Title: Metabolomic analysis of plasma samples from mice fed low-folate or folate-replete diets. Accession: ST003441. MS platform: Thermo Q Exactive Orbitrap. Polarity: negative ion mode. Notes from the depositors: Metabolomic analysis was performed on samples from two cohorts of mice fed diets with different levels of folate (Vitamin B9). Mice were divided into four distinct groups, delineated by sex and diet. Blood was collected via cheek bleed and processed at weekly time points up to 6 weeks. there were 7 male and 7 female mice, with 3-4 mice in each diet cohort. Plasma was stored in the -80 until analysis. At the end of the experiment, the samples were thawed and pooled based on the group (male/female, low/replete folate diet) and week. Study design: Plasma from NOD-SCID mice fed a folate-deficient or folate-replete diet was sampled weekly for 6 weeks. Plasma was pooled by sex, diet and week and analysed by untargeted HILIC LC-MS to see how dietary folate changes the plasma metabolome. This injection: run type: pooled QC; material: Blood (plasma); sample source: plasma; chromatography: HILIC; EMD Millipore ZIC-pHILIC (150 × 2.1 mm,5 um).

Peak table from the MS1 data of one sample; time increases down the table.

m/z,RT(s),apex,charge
453.995,205,2.8e4,-
153.031,205,1.6e4,-
401.158,206,2.1e4,-
174.056,206,1.8e4,-
242.104,206,1.6e4,-
376.017,207,1.3e5,1
189.132,207,2.4e4,-
150.989,207,1.8e4,-
124.052,208,1.8e4,-
219.165,208,1.7e4,-
376.935,208,1.7e4,-
140.036,208,1.6e4,-
123.045,208,1.6e4,-
169.000,209,3.5e4,-
459.295,211,2.6e4,-
96.960,211,1.6e4,-
381.863,211,1.6e4,-
231.078,212,2.6e4,-
261.089,212,2.3e4,-
184.098,212,2.0e4,-
517.854,212,1.7e4,-
539.835,212,1.5e4,-
166.062,213,3.0e4,-
244.120,213,1.7e4,-
324.911,213,1.6e4,-
114.902,214,1.9e4,-
163.988,214,1.6e4,-
111.020,215,7.4e4,-
125.025,215,2.2e4,-
193.062,215,1.6e4,-
180.034,217,4.2e4,-
255.089,217,1.6e4,-
202.109,218,5.0e4,-
140.011,218,2.1e4,-
199.955,219,2.7e4,-
115.004,219,2.1e4,-
137.036,220,8.6e4,-
475.843,220,4.6e4,-
150.057,220,1.6e4,-
264.001,220,1.6e4,-
